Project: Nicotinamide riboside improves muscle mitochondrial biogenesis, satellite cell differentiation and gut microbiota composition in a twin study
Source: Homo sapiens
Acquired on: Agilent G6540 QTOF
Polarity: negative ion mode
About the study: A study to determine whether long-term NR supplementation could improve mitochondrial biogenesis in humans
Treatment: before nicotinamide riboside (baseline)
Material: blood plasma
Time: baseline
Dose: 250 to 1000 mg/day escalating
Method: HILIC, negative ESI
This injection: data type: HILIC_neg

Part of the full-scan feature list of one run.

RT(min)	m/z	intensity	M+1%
1.02	583.004	1.1e3	-
1.02	877.007	1.0e3	-
1.02	446.991	1.0e3	-
1.02	673.000	9.8e2	-
1.02	925.000	7.8e2	-
1.03	364.999	1.2e3	-
1.03	286.992	1.2e3	-
1.03	634.999	1.2e3	-
1.03	370.999	1.1e3	-
1.03	463.001	1.1e3	-
1.03	751.003	1.1e3	-
1.03	436.995	1.1e3	-
1.03	691.001	1.0e3	-
1.03	236.980	9.8e2	-
1.03	711.003	9.7e2	-
1.03	668.999	9.7e2	-
1.03	982.998	9.6e2	-
1.03	330.996	9.3e2	-
1.03	701.004	9.3e2	-
1.03	733.004	9.2e2	-
1.03	666.996	9.0e2	-
1.03	763.001	8.7e2	-
1.03	241.010	8.6e2	-
1.03	859.002	8.6e2	-
1.03	721.007	7.6e2	-
1.03	844.997	7.6e2	-
1.04	601.001	1.2e3	-
1.04	550.996	1.2e3	-
1.04	398.998	1.2e3	-
1.04	190.994	1.2e3	-
1.04	544.998	1.1e3	-
1.04	694.998	1.1e3	-
1.04	640.999	1.1e3	-
1.04	342.993	1.1e3	-
1.04	656.999	1.1e3	-
1.04	392.991	1.1e3	-
1.04	284.999	1.1e3	-
1.04	424.994	1.1e3	-
1.04	513.003	1.1e3	-
1.04	631.002	1.1e3	-
1.04	746.995	1.1e3	-
1.04	665.003	1.1e3	-
1.04	493.002	1.1e3	-
1.04	745.006	1.1e3	-
1.04	649.004	1.1e3	-
1.04	589.001	1.1e3	-
1.04	410.995	1.1e3	-
1.04	447.002	1.0e3	-
1.04	670.993	1.0e3	-
1.04	212.994	1.0e3	-
1.04	827.008	1.0e3	-
1.04	222.999	9.9e2	-
1.04	703.006	9.9e2	-
1.04	717.005	9.9e2	-
1.04	310.999	9.8e2	-
1.04	723.005	9.8e2	-
1.04	94.995	9.8e2	-
1.04	677.007	9.6e2	-
1.04	155.874	9.4e2	-
1.04	288.999	9.3e2	-
1.04	737.003	9.3e2	-
1.04	296.996	9.3e2	-
1.04	246.997	9.0e2	-
1.04	773.001	8.9e2	-
1.04	727.005	8.7e2	-
1.04	887.013	8.7e2	-
1.04	765.007	8.7e2	-
1.04	738.999	8.7e2	-
1.04	209.004	8.6e2	-
1.04	825.002	8.5e2	57
1.04	775.010	8.4e2	-
1.04	805.007	8.2e2	-
1.04	208.985	8.2e2	-
1.04	855.004	8.0e2	-
1.04	798.998	7.9e2	67
1.04	999.011	7.8e2	-
1.05	494.991	1.2e3	-
1.05	572.995	1.2e3	-
1.05	506.996	1.2e3	-
1.05	616.998	1.2e3	-
1.05	680.998	1.2e3	-
1.05	478.997	1.1e3	-
1.05	134.865	1.1e3	-
1.05	607.006	1.1e3	-
1.05	689.005	1.1e3	-
1.05	747.005	1.1e3	-
1.05	274.997	1.1e3	-
1.05	262.995	1.1e3	-
1.05	865.006	9.6e2	-
1.05	749.003	9.6e2	-
1.05	685.005	9.3e2	-
1.05	851.007	9.3e2	-
1.05	801.006	9.2e2	-
1.05	783.003	9.1e2	-
1.05	753.004	9.1e2	-
1.05	362.993	8.9e2	-
1.05	520.993	8.8e2	-
1.05	771.006	8.7e2	-
1.05	789.002	8.3e2	-
1.05	911.007	8.2e2	-
1.05	168.990	8.1e2	-
1.05	871.008	8.0e2	-
1.05	720.998	7.8e2	-
1.06	474.998	1.2e3	-
1.06	620.999	1.2e3	-
1.06	582.998	1.2e3	-
1.06	590.991	1.1e3	-
1.06	162.997	1.1e3	-
1.06	542.998	1.1e3	-
1.06	292.988	1.1e3	-
1.06	558.998	9.9e2	-
1.06	628.995	8.8e2	-
1.06	931.007	8.4e2	-
1.06	793.006	8.3e2	-
1.07	333.000	1.1e3	-
1.07	581.000	1.0e3	51
1.07	687.002	9.6e2	-
1.07	526.989	9.0e2	-
1.08	644.996	1.0e3	-
1.08	679.003	1.0e3	-
1.09	785.006	9.1e2	-
1.09	671.006	8.4e2	-
1.10	575.002	1.0e3	-
1.10	256.987	1.0e3	-
1.10	791.006	8.6e2	-
1.10	364.996	8.3e2	-
1.11	258.999	9.7e2	-
1.11	697.000	9.6e2	-
1.11	354.988	9.0e2	-
1.12	442.989	8.7e2	-
1.13	524.999	1.1e3	-
1.13	576.992	9.9e2	-
1.14	526.997	1.1e3	-
1.15	350.999	1.2e3	-
1.15	636.349	1.0e3	-
1.15	474.998	9.0e2	-
1.15	712.996	8.1e2	-
1.15	591.000	7.7e2	-
1.16	809.014	1.0e3	-
1.16	302.988	1.0e3	-
1.16	492.994	9.4e2	-
1.16	524.336	9.3e2	-
1.16	451.001	8.6e2	-
1.17	494.997	9.2e2	-
1.17	388.996	8.6e2	-
1.17	901.003	7.7e2	-
1.18	458.997	1.2e3	-
1.18	484.996	1.0e3	-
1.18	673.004	9.2e2	40
1.18	487.001	8.7e2	-
1.18	843.011	8.5e2	-
1.18	278.990	7.7e2	-
1.19	619.005	1.1e3	-
1.19	554.302	1.1e3	-
1.19	714.999	8.3e2	-
1.19	442.997	8.2e2	-
1.19	563.006	8.0e2	-
1.19	818.995	7.9e2	-
1.19	1033.993	7.8e2	-
1.19	364.990	7.8e2	-
1.19	745.001	7.6e2	-
1.20	743.000	8.8e2	-
1.20	629.008	8.4e2	-
1.20	304.988	7.8e2	-
1.21	410.990	1.0e3	-
1.21	633.010	8.3e2	-
1.21	813.011	7.9e2	-
1.21	288.996	7.8e2	-
1.22	372.995	1.0e3	-
1.22	480.992	9.2e2	-
1.22	386.989	9.1e2	-
1.22	638.998	8.7e2	-
1.23	436.990	9.0e2	-
1.24	338.995	1.2e3	-
1.24	368.990	1.1e3	-
1.24	605.004	1.0e3	-
1.24	398.987	8.7e2	-
1.24	521.003	8.7e2	-
1.24	551.003	8.7e2	-
1.24	474.996	8.1e2	-
1.24	815.008	7.9e2	-
1.25	366.993	1.0e3	-
1.25	384.992	9.7e2	-
1.25	642.997	8.6e2	-
1.25	487.001	8.2e2	-
1.26	558.334	1.1e3	-
1.26	332.997	9.8e2	-
1.26	316.989	9.2e2	-
1.26	453.000	9.1e2	-
1.26	420.995	8.4e2	-
1.27	466.993	1.1e3	-
1.27	601.006	1.0e3	-
1.27	506.996	9.0e2	-
1.27	320.994	9.0e2	-
1.27	809.004	8.9e2	-
1.27	378.996	8.7e2	-
1.27	322.991	8.6e2	-
1.27	242.988	8.2e2	-
1.27	304.996	8.1e2	-
1.28	597.007	9.4e2	-
1.28	436.998	9.0e2	-
1.28	430.995	8.8e2	-
1.28	773.007	8.0e2	-
1.28	677.009	7.8e2	-
1.28	709.011	7.8e2	-
1.28	899.004	7.8e2	-
1.28	745.016	7.7e2	-
1.29	731.002	9.0e2	-
1.30	537.000	1.1e3	-
1.30	302.991	1.1e3	-
1.30	362.992	8.7e2	-
1.30	296.995	8.6e2	-
1.31	659.002	1.1e3	-
1.31	318.994	9.8e2	-
1.31	306.994	9.7e2	-
1.31	687.000	9.3e2	-
1.31	628.995	7.8e2	-
1.32	482.996	1.0e3	-
1.32	556.998	1.0e3	-
1.32	769.001	9.8e2	-
1.32	554.302	9.7e2	-
1.32	598.993	9.1e2	-
1.32	711.009	9.0e2	-
1.32	280.985	8.5e2	-
1.32	663.003	8.4e2	-
1.32	704.998	8.4e2	-
1.32	635.005	7.8e2	-
1.32	684.999	7.7e2	-
1.33	416.997	1.2e3	-
1.33	424.991	1.2e3	-
1.33	450.995	1.1e3	-
1.33	478.998	1.1e3	-
1.33	439.002	1.0e3	-
1.33	334.996	9.3e2	-
1.33	385.001	9.3e2	-
1.33	623.003	9.1e2	-
1.33	504.309	8.2e2	-
1.33	717.004	8.2e2	-
1.33	402.992	8.1e2	-
1.33	168.990	7.7e2	-
1.34	344.990	1.1e3	-
1.34	262.994	1.0e3	-
1.34	632.998	1.0e3	-
1.34	412.994	9.7e2	-
1.34	512.993	8.8e2	-
1.34	354.996	8.7e2	-
1.34	733.015	8.3e2	-
1.34	907.005	7.7e2	-
1.34	737.008	7.7e2	-
1.35	679.002	1.0e3	-
1.35	304.989	1.0e3	-
1.35	491.000	1.0e3	-
1.35	1554.996	1.0e3	93
1.35	488.996	9.1e2	-
1.35	691.004	8.3e2	-
1.35	683.008	8.1e2	-
1.35	446.994	8.0e2	-
1.35	645.007	7.8e2	-
1.36	423.002	1.1e3	-
1.36	569.001	1.0e3	-
1.36	588.998	9.5e2	-
1.36	338.990	9.2e2	-
1.36	578.998	9.1e2	-
1.36	515.009	8.5e2	-
1.37	288.993	1.1e3	-
1.37	284.997	8.8e2	-
1.37	494.995	8.5e2	-
1.37	521.002	8.4e2	-
1.38	596.356	1.1e3	-
1.38	384.994	1.0e3	-
1.38	119.036	9.6e2	-
1.39	584.996	1.1e3	-
1.39	434.996	1.1e3	-
1.39	644.998	9.5e2	-
1.39	661.004	9.3e2	-
1.39	572.997	9.0e2	-
1.39	718.998	7.6e2	-
1.40	383.001	9.4e2	-
1.40	497.001	9.2e2	-
1.40	256.987	8.9e2	-
1.41	650.999	9.5e2	-
1.41	759.004	8.5e2	-
1.41	611.000	8.3e2	-
1.41	767.005	8.1e2	-
1.42	534.993	1.2e3	-
1.42	508.994	1.1e3	-
1.42	634.998	9.9e2	-
1.42	638.995	9.2e2	-
1.42	733.004	8.9e2	-
1.42	400.999	8.7e2	-
1.43	402.998	1.1e3	-
1.43	544.998	9.0e2	-
1.43	712.999	8.8e2	-
1.43	597.006	8.0e2	-
1.43	625.006	7.9e2	-
1.45	470.995	1.2e3	-
1.45	503.000	1.1e3	-
1.45	306.999	1.1e3	-
1.45	481.001	1.0e3	-
1.45	613.003	1.0e3	-
1.45	533.003	1.0e3	-
1.45	316.991	9.6e2	-
1.45	492.997	9.1e2	-
1.45	362.995	9.0e2	-
1.45	723.003	9.0e2	-
1.45	791.013	8.5e2	-
1.45	577.001	8.2e2	-
1.45	180.990	8.0e2	-
1.45	629.002	7.8e2	-
1.46	372.994	1.1e3	-
1.46	547.005	1.1e3	-
1.46	461.003	1.1e3	-
1.46	240.991	1.0e3	-
1.46	318.990	1.0e3	-
1.46	515.001	1.0e3	-
1.46	654.999	9.4e2	-
1.46	404.996	9.3e2	-
1.46	529.004	9.0e2	-
1.46	667.000	8.8e2	-
1.46	761.006	8.4e2	-
1.46	731.001	8.3e2	-
1.46	652.999	8.0e2	-
1.46	865.009	7.7e2	-
1.46	827.006	7.6e2	-
1.47	450.996	1.2e3	-
1.47	484.992	1.2e3	-
1.47	677.003	1.1e3	-
1.47	406.994	1.1e3	-
1.47	370.996	1.0e3	-
1.47	389.002	9.8e2	-
1.47	398.997	9.8e2	-
1.47	675.005	9.8e2	-
1.47	250.992	9.5e2	-
1.47	322.997	9.0e2	-
1.47	496.994	8.9e2	-
1.47	719.010	8.1e2	-
1.48	570.998	1.0e3	-
1.48	338.997	9.8e2	-
1.48	695.001	8.4e2	-
1.48	657.006	8.3e2	-
1.48	320.998	8.3e2	-
1.48	741.000	8.2e2	-
1.49	418.991	1.0e3	-
1.49	664.998	1.0e3	-
1.49	535.000	1.0e3	-
1.49	421.001	1.0e3	-
1.49	286.991	9.9e2	-
1.49	672.998	9.7e2	-
1.49	373.001	9.6e2	-
1.49	568.995	8.5e2	-
1.49	829.010	8.1e2	-
1.49	364.993	8.0e2	-
1.50	314.991	1.2e3	-
1.50	764.999	1.0e3	-
1.50	438.999	1.0e3	-
1.50	513.000	9.4e2	-
1.50	745.002	9.3e2	-
1.50	682.996	9.1e2	-
1.50	696.999	8.7e2	-
1.50	680.998	8.7e2	-
1.50	608.996	8.3e2	-
1.50	342.997	8.2e2	-
1.50	113.989	8.2e2	-
1.51	342.989	1.1e3	-
1.51	614.996	1.0e3	-
1.51	80.917	9.9e2	-
1.51	341.000	9.6e2	-
1.51	550.996	9.6e2	-
1.51	619.000	9.3e2	-
1.51	565.002	9.1e2	-
1.51	560.998	9.0e2	-
1.51	593.003	8.7e2	-
1.51	499.003	8.4e2	-
1.51	667.009	8.1e2	-
1.51	360.995	7.8e2	-
1.52	436.997	1.1e3	-
1.52	182.826	1.1e3	-
1.52	259.001	1.1e3	-
1.52	296.686	1.0e3	-
1.52	465.001	1.0e3	-
1.52	630.997	1.0e3	-
1.52	394.988	1.0e3	-
1.52	541.004	9.6e2	-
1.52	386.991	9.2e2	-
1.52	446.998	9.1e2	-
1.52	735.004	9.0e2	-
1.52	844.998	8.8e2	-
1.52	616.994	8.7e2	-
1.52	495.000	8.6e2	-
1.52	627.010	7.8e2	-
1.53	693.004	9.7e2	-
1.53	662.999	9.0e2	-
1.53	582.993	8.8e2	-
1.53	366.993	8.7e2	-
1.53	719.004	8.4e2	-
1.53	524.991	8.0e2	-
1.53	448.999	8.0e2	-
1.53	442.994	7.8e2	-
1.53	703.000	7.8e2	-
1.53	644.993	7.7e2	-
